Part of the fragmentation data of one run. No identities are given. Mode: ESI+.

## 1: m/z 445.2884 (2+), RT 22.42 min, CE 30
# DOMINANT [over 50%]
133.0864; 89.0605
# MAJOR [15 to 50%]
177.1116; 102.0682
# MINOR [4 to 15%]
361.2496; 360.0296; 359.0282; 221.1387; 203.1278; 199.1252; 188.3851; 177.6145; 155.0990; 131.0711; 124.0815; 112.0702; 111.1175; 109.1016; 108.8399; 99.0451; 91.5952; 91.5901; 91.0580; 90.0635; 87.0447; 80.0552; 73.0292; 69.0706

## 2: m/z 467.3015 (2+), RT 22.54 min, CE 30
# DOMINANT [over 50%]
133.0862; 89.0605
# MAJOR [15 to 50%]
177.1125
# MINOR [4 to 15%]
931.9652; 657.9406; 283.1760; 159.4721; 155.0989; 149.1176; 146.0938; 131.0703; 124.0811; 107.0712; 102.0684; 91.5957; 91.5901; 87.0447; 80.0552; 73.0291
# TRACE [up to 4%]
246.0543; 186.2268; 102.9910; 97.0651; 85.9642; 85.2635; 79.3090; 73.0656; 66.8880

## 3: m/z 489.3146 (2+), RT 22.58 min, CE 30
# DOMINANT [over 50%]
133.0862; 89.0606
# MAJOR [15 to 50%]
429.2811; 401.2837; 181.0286; 177.1119; 163.0179
# MINOR [4 to 15%]
430.2855; 428.2971; 402.2884; 388.8005; 223.0758; 221.1386; 139.9588; 130.0685; 124.0816; 113.0608; 102.0679; 101.0603; 99.0453; 95.0864; 91.5959; 91.5905; 87.0447; 80.0550; 74.1840; 73.0657; 73.0294

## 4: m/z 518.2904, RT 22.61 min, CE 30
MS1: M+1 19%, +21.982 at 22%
# DOMINANT [over 50%]
191.9713
# MAJOR [15 to 50%]
341.3041; 211.9697; 209.9823; 160.9539; 151.9767; 125.9614; 90.9483; 72.9377; 55.9353
# MINOR [4 to 15%]
395.0521; 370.1819; 357.2092; 352.1700; 336.1748; 252.0289; 248.8160; 242.0598; 223.0500; 204.9846; 187.9798; 163.9766; 162.9698; 145.9666; 144.9583; 133.9664; 109.1022; 107.9513

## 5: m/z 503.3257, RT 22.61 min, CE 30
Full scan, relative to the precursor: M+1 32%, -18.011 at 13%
# DOMINANT [over 50%]
341.2365
# MAJOR [15 to 50%]
359.2475; 342.2401; 341.3013; 323.2241; 194.9805
# MINOR [4 to 15%]
444.2786; 443.2693; 401.2897; 397.2617; 383.2849; 360.2508; 342.3091; 333.8662; 235.0294; 196.9758; 178.0193; 71.0862
# TRACE [up to 4%]
465.5509; 384.2898; 324.2276; 274.7240; 264.7658; 246.2598; 232.0755; 134.9593; 121.1013; 109.0640

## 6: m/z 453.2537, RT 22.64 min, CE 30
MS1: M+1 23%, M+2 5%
# DOMINANT [over 50%]
93.0553; 75.0451; 55.9353
# MAJOR [15 to 50%]
357.2084; 336.1756; 256.0772; 151.9774; 132.0450; 128.9636; 123.9458; 113.9766; 108.9589; 90.9485; 72.9380; 71.9301; 57.0344
# MINOR [4 to 15%]
418.1678; 354.6500; 183.1003; 133.9665; 129.9720; 105.9358; 101.9220; 100.0116; 89.9400; 56.0489

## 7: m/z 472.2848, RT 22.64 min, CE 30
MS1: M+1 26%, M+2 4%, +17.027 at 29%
# DOMINANT [over 50%]
336.1784; 90.9484; 72.9379; 55.9352
# MAJOR [15 to 50%]
358.2151; 357.2098; 289.1706; 265.7525; 234.8493; 178.9075; 151.9773; 125.9612; 123.9460; 123.0806; 107.0860; 97.0658

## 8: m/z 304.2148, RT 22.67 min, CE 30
# DOMINANT [over 50%]
111.1174
# MAJOR [15 to 50%]
69.0707
# MINOR [4 to 15%]
199.1696; 112.1207

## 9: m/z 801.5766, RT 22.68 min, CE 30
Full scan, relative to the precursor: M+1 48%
# DOMINANT [over 50%]
341.2361
# MAJOR [15 to 50%]
444.2769; 443.2683; 397.2658; 359.2466; 342.2413; 323.2282; 178.0201
# MINOR [4 to 15%]
484.9022; 390.3508; 360.2514; 106.1141; 58.0578

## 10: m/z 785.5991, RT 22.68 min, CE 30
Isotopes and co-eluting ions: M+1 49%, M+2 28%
# DOMINANT [over 50%]
427.2895; 399.2955; 161.0300
# MAJOR [15 to 50%]
666.5576; 429.2946; 428.2915; 400.2994; 361.2801; 162.0321
# MINOR [4 to 15%]
726.4799; 665.5542; 401.2964; 362.2838; 338.7017; 205.0410; 163.0275; 120.0562; 84.9692; 71.9580

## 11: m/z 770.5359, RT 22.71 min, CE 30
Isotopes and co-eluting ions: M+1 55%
# DOMINANT [over 50%]
357.2090; 341.3052
# MAJOR [15 to 50%]
413.2345; 375.2192; 370.1813; 342.3086; 339.1986; 90.9486; 72.9379; 71.0864; 57.0708; 55.9354
# MINOR [4 to 15%]
447.1520; 431.2454; 430.2403; 399.2567; 358.2140; 336.1748; 242.0607; 151.9773; 125.9611; 109.1020; 108.9590; 97.1020; 95.0862; 85.1019; 81.0707; 71.9302

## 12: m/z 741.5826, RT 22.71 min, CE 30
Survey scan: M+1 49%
# DOMINANT [over 50%]
401.2844
# MAJOR [15 to 50%]
629.5328; 441.3398; 419.2944; 402.2878; 341.3054; 173.0391
# MINOR [4 to 15%]
707.5969; 667.5486; 637.5370; 630.5339; 611.5228; 444.3333; 443.3322; 409.2899; 383.2733; 375.2684; 373.2543; 361.2538; 191.0500; 157.0676; 156.0710; 153.0343; 135.0237; 101.0410; 95.0864; 83.0864; 71.0862

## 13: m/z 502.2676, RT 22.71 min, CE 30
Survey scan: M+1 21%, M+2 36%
# DOMINANT [over 50%]
341.3051; 194.9803
# MAJOR [15 to 50%]
415.2354; 342.3083; 341.2404; 247.0473; 233.0326
# MINOR [4 to 15%]
416.2394; 359.2477; 359.2090; 323.2267; 255.0394; 237.1153; 233.0103; 231.0165; 203.0222; 195.9814; 191.0219; 189.0065; 187.0280; 177.0057; 176.9704; 173.0115; 166.9858; 152.9689; 150.9904; 134.9593; 95.0864

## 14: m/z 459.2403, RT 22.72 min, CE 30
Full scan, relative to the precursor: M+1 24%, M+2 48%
# DOMINANT [over 50%]
438.9754; 397.9138; 357.2066; 198.9115; 192.9801; 182.8503; 163.1482; 109.1022; 102.9455; 95.0861; 61.0628
# MAJOR [15 to 50%]
56.0253

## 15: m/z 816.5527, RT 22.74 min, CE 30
# DOMINANT [over 50%]
374.2238; 356.2116; 341.3067
# MAJOR [15 to 50%]
759.6873; 649.7911; 431.2455; 430.2491; 412.2395; 398.2570; 389.8090; 357.2113; 338.2012; 191.9829
# MINOR [4 to 15%]
712.4830; 230.1059; 129.0559

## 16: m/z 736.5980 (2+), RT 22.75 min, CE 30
# DOMINANT [over 50%]
378.2895
# MAJOR [15 to 50%]
378.7910; 245.1589
# MINOR [4 to 15%]
415.2733; 379.2922; 341.2369; 245.6604; 223.0491; 112.0286
# TRACE [up to 4%]
341.3040

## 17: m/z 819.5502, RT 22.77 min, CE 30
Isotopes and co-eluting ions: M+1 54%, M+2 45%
# DOMINANT [over 50%]
433.2473; 415.2350; 341.3050; 341.2372
# MAJOR [15 to 50%]
461.2592; 359.2091; 247.0478; 237.1159; 233.0326; 201.0426; 194.9805; 173.0114; 109.1022; 104.0199; 99.9040; 95.0866

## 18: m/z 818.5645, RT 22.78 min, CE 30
# DOMINANT [over 50%]
433.2454; 341.3050; 341.2374
# MAJOR [15 to 50%]
415.2364; 359.2475; 341.2018; 237.1155; 233.0335; 219.0158; 194.9803; 173.0118
# MINOR [4 to 15%]
766.3190; 494.0696; 409.1266; 382.1325; 303.1111; 191.0219; 71.0863

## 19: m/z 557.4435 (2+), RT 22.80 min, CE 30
# DOMINANT [over 50%]
378.7914; 378.2896
# MAJOR [15 to 50%]
245.1590
# MINOR [4 to 15%]
415.2724; 379.2932; 341.3027; 341.2365; 245.6605; 223.0493; 112.0287; 91.5920; 85.1018
# TRACE [up to 4%]
359.2476; 149.0126; 95.0861

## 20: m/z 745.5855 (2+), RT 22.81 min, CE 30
# DOMINANT [over 50%]
433.2470; 341.3055
# MAJOR [15 to 50%]
507.2855; 489.2750; 431.2467; 415.2373; 413.2358; 357.2100; 342.3092; 267.2684; 241.0218; 123.1173; 109.1019
# MINOR [4 to 15%]
509.2784; 508.2849; 487.2727; 434.2483; 432.2490; 430.2499; 414.2389; 387.7773; 387.2763; 375.2205; 358.2122; 254.1452; 233.0328; 137.1329; 111.1173

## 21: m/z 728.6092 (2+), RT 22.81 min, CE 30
# DOMINANT [over 50%]
399.2961; 370.8020; 370.3008; 237.1701
# MAJOR [15 to 50%]
400.2982; 371.3018; 341.3056; 237.6714; 207.0719
# MINOR [4 to 15%]
473.3336; 459.3555; 455.3223; 417.3077; 401.2951; 361.2795; 267.2682; 238.1705; 208.0739; 109.1019; 104.0400
# TRACE [up to 4%]
342.3089; 123.1175; 111.1173

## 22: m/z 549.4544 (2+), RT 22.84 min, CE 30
# DOMINANT [over 50%]
399.2953
# MAJOR [15 to 50%]
400.2983; 371.3027; 370.8008; 370.3003; 341.3047; 237.6711; 237.1700; 207.0717; 133.0863; 104.0399; 95.0862; 91.5940; 89.0604
# MINOR [4 to 15%]
455.3209; 417.3067; 401.2960; 361.2812; 267.2676; 239.0957; 238.1715; 208.0736; 123.1175; 109.1020; 97.1016; 85.1018; 83.0864; 81.0707

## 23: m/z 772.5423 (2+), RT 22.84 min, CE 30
# DOMINANT [over 50%]
342.3084; 341.3062
# MAJOR [15 to 50%]
431.2457; 413.2330; 375.2188; 358.2127; 357.2088; 343.3116
# MINOR [4 to 15%]
1505.0170; 904.9069; 698.5027; 697.4998; 680.5031; 432.2431; 430.2393; 416.2432; 414.2369; 400.2597; 376.2252; 371.1837; 370.1804; 359.2132; 340.1998; 339.1940; 337.1792; 336.1762; 151.9773; 109.1017

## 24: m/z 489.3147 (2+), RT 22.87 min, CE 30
# DOMINANT [over 50%]
133.0863; 89.0606
# MAJOR [15 to 50%]
429.2801; 401.2839; 182.9506; 181.0289; 177.1124; 163.0171; 91.5937; 87.0446
# MINOR [4 to 15%]
672.6274; 634.9300; 434.9846; 428.2909; 402.2895; 341.3062; 257.7855; 221.1384; 162.0313; 161.0299; 145.0087; 134.0900; 131.0705; 124.0812; 102.0681; 101.0606; 97.0655; 73.0290

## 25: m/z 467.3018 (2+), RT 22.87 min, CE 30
# DOMINANT [over 50%]
133.0863; 89.0606
# MAJOR [15 to 50%]
427.2902; 177.1126; 161.0303; 91.5920
# MINOR [4 to 15%]
691.1735; 489.3756; 433.9486; 433.8891; 341.3098; 283.1767; 221.1384; 214.0586; 155.0993; 149.1177; 134.0891; 124.0811; 115.0755; 102.0680; 97.0655; 90.0638; 87.0448; 80.0554; 73.0651; 73.0290
# TRACE [up to 4%]
99.7617; 68.8956

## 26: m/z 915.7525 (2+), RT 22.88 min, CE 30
# DOMINANT [over 50%]
378.2893
# MAJOR [15 to 50%]
378.7914
# MINOR [4 to 15%]
379.2918; 245.1591
# TRACE [up to 4%]
415.2757; 341.2370

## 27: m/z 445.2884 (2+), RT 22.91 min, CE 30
# DOMINANT [over 50%]
133.0866; 89.0605
# MAJOR [15 to 50%]
411.3483; 309.3149; 177.1129; 129.0550; 91.5939
# MINOR [4 to 15%]
675.9525; 359.0283; 337.3095; 304.1099; 221.1403; 203.1283; 199.1257; 155.0990; 146.0945; 131.0709; 124.0812; 121.1013; 111.0806; 109.1021; 102.0683; 97.0654; 95.0860; 91.0579; 87.0448; 80.0551; 73.0290

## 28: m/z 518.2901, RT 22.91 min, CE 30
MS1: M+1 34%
# DOMINANT [over 50%]
191.9713
# MAJOR [15 to 50%]
357.2115; 356.2115; 341.3044; 211.9711; 209.9829; 151.9774; 125.9610; 108.9588; 90.9481; 72.9378; 55.9352
# MINOR [4 to 15%]
380.2287; 375.2206; 370.1815; 270.0938; 252.0299; 242.0611; 219.2367; 192.9783; 164.9864; 135.9462; 128.9634; 128.1363; 118.9429; 107.9512; 97.0654; 85.1021

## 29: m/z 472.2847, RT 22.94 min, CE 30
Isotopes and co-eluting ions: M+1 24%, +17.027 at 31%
# DOMINANT [over 50%]
357.2086; 90.9483; 55.9353
# MAJOR [15 to 50%]
401.9171; 337.1858; 336.1736; 260.9551; 184.8852; 151.9765; 109.1025; 73.8933; 72.9377; 71.9299

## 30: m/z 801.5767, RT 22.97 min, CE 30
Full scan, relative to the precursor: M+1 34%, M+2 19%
# DOMINANT [over 50%]
359.2469; 341.2364
# MAJOR [15 to 50%]
641.6083; 476.3568; 443.2701; 410.9870; 397.2625; 342.2412; 178.0202; 109.0512

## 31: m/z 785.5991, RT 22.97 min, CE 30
# DOMINANT [over 50%]
427.2886; 399.2973; 161.0302
# MAJOR [15 to 50%]
429.2896; 400.2940; 292.1308; 203.1199; 85.0976

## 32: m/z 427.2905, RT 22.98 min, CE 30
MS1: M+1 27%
# DOMINANT [over 50%]
161.0300
# MINOR [4 to 15%]
427.2893; 405.4698; 197.0811; 162.1570; 162.0311; 91.9834; 66.9077; 60.9538; 57.9213

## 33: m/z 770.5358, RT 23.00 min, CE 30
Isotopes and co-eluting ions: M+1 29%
# DOMINANT [over 50%]
735.6687; 452.3878; 355.1086; 341.3041; 112.8776; 107.1437; 79.9752; 79.9103; 68.9792

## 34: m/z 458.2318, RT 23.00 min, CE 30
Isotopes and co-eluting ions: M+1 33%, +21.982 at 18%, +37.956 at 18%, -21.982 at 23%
# DOMINANT [over 50%]
260.9639; 251.2869; 241.8924; 215.2701; 123.1169; 109.1017; 97.0654

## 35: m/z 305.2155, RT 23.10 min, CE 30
# DOMINANT [over 50%]
111.1174
# MAJOR [15 to 50%]
112.1207; 69.0707
# MINOR [4 to 15%]
199.1697
# TRACE [up to 4%]
70.0741

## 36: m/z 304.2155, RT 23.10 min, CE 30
# DOMINANT [over 50%]
111.1174
# MAJOR [15 to 50%]
69.0707
# MINOR [4 to 15%]
199.1696; 112.1206

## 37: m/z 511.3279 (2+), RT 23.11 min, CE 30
# DOMINANT [over 50%]
133.0863; 89.0606
# MAJOR [15 to 50%]
880.2817; 781.1965; 326.9149; 177.1122; 102.0678; 91.5938; 87.0446
# MINOR [4 to 15%]
721.9003; 574.5723; 543.9918; 444.9192; 284.4383; 283.1789; 221.1384; 123.1171; 112.6418; 109.1023; 99.0444; 87.4996

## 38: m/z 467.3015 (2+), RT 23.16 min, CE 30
# DOMINANT [over 50%]
133.0864; 89.0605
# MAJOR [15 to 50%]
177.1125; 102.0683
# MINOR [4 to 15%]
283.1759; 233.7851; 221.1398; 194.6843; 175.5106; 175.0966; 164.1043; 155.0991; 146.2489; 146.0936; 134.0898; 131.0708; 124.0811; 123.0810; 101.0601; 91.5931; 90.0638; 87.0446; 80.0551; 73.0657; 73.0294
# TRACE [up to 4%]
560.4482; 522.8910; 69.0705

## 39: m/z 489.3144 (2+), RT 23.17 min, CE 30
# DOMINANT [over 50%]
133.0865; 89.0605
# MAJOR [15 to 50%]
177.1129
# MINOR [4 to 15%]
474.8938; 429.2839; 401.2845; 354.8999; 221.1393; 199.1252; 184.2198; 182.9512; 181.0292; 163.0187; 150.2492; 144.3295; 134.0894; 131.0708; 124.0811; 102.5698; 102.0681; 91.7987; 91.5966; 91.5918; 87.0448; 80.0553; 73.0653; 73.0294

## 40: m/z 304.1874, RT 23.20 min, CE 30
# DOMINANT [over 50%]
111.1174
# MAJOR [15 to 50%]
69.0707
# MINOR [4 to 15%]
199.1696; 112.1207

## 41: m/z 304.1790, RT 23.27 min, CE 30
# DOMINANT [over 50%]
111.1174
# MAJOR [15 to 50%]
69.0707
# MINOR [4 to 15%]
199.1697; 112.1207

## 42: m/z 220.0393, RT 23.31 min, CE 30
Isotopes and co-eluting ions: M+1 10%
# DOMINANT [over 50%]
205.1588; 179.0005; 153.9562; 136.9532; 135.9461; 101.0602; 95.0862; 95.0498; 87.0449; 71.0496
# MAJOR [15 to 50%]
185.1190; 177.9568; 161.0971; 155.9342; 141.9584; 131.0857; 129.0916; 127.1123; 118.9429; 109.8832; 109.1014; 107.0856; 90.9774; 89.0603; 81.0708; 67.9798; 59.0500; 57.0707

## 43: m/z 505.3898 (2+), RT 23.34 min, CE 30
# DOMINANT [over 50%]
133.0863; 89.0605
# MAJOR [15 to 50%]
177.1126; 91.5909; 85.1018
# MINOR [4 to 15%]
690.1086; 460.4292; 263.8487; 132.2300; 123.0811; 102.0683; 97.0653; 87.5951; 87.0448; 72.8045

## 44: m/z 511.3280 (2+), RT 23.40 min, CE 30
# DOMINANT [over 50%]
133.0861; 89.0604
# MAJOR [15 to 50%]
338.8060; 177.1127; 130.8756; 113.0598; 102.0681; 91.5958; 91.5900; 87.0447
# MINOR [4 to 15%]
887.2095; 551.4480; 545.5364; 461.3439; 440.6332; 155.2716; 124.0816; 109.1018; 101.2910; 97.4881; 97.0651; 81.9551; 74.7403; 73.6424; 73.5036

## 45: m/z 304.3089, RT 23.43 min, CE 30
# DOMINANT [over 50%]
111.1174
# MAJOR [15 to 50%]
69.0707
# MINOR [4 to 15%]
199.1697; 112.1207

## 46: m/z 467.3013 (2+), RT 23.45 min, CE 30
# DOMINANT [over 50%]
133.0862; 89.0606
# MAJOR [15 to 50%]
177.1130; 91.5934; 87.0447
# MINOR [4 to 15%]
771.6929; 439.4754; 283.1754; 221.1378; 208.6889; 199.1257; 155.0994; 134.0896; 131.0713; 124.0808; 113.4957; 102.0681; 90.0636; 80.0552; 73.0292
# TRACE [up to 4%]
251.3395; 105.1169; 85.7120

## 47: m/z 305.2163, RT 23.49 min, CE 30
# DOMINANT [over 50%]
111.1174
# MAJOR [15 to 50%]
112.1207; 69.0707
# MINOR [4 to 15%]
199.1695; 70.0740

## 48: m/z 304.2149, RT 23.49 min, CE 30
# DOMINANT [over 50%]
111.1174
# MAJOR [15 to 50%]
69.0707
# MINOR [4 to 15%]
199.1696; 112.1206

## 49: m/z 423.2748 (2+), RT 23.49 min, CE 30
# DOMINANT [over 50%]
133.0863; 89.0605
# MAJOR [15 to 50%]
251.0466; 177.1119; 149.0235; 124.0808; 102.0681; 91.5916; 80.0551
# MINOR [4 to 15%]
667.0721; 543.3980; 312.8854; 253.5145; 164.1052; 162.6121; 123.0809; 117.3224; 115.0760; 109.1021; 106.6305; 97.0653; 85.6323; 73.4508; 71.0863; 65.5158

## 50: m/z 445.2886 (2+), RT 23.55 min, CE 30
# DOMINANT [over 50%]
133.0863; 89.0606
# MAJOR [15 to 50%]
177.1126; 102.0681; 91.5909
# MINOR [4 to 15%]
699.8819; 479.0205; 359.0292; 203.1278; 200.4473; 178.1154; 155.0994; 155.0702; 130.8684; 124.0812; 123.1176; 111.1177; 105.6028; 97.0660; 87.0448; 80.0553; 75.2731; 74.2806; 69.0705

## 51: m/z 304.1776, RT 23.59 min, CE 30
# DOMINANT [over 50%]
111.1174
# MAJOR [15 to 50%]
69.0707
# MINOR [4 to 15%]
199.1695; 112.1207

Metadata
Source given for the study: Reticulitermes speratus
MS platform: Q Exactive
This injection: tissue: Queen food; isolate: QF_MT552; organism: Reticulitermes speratus
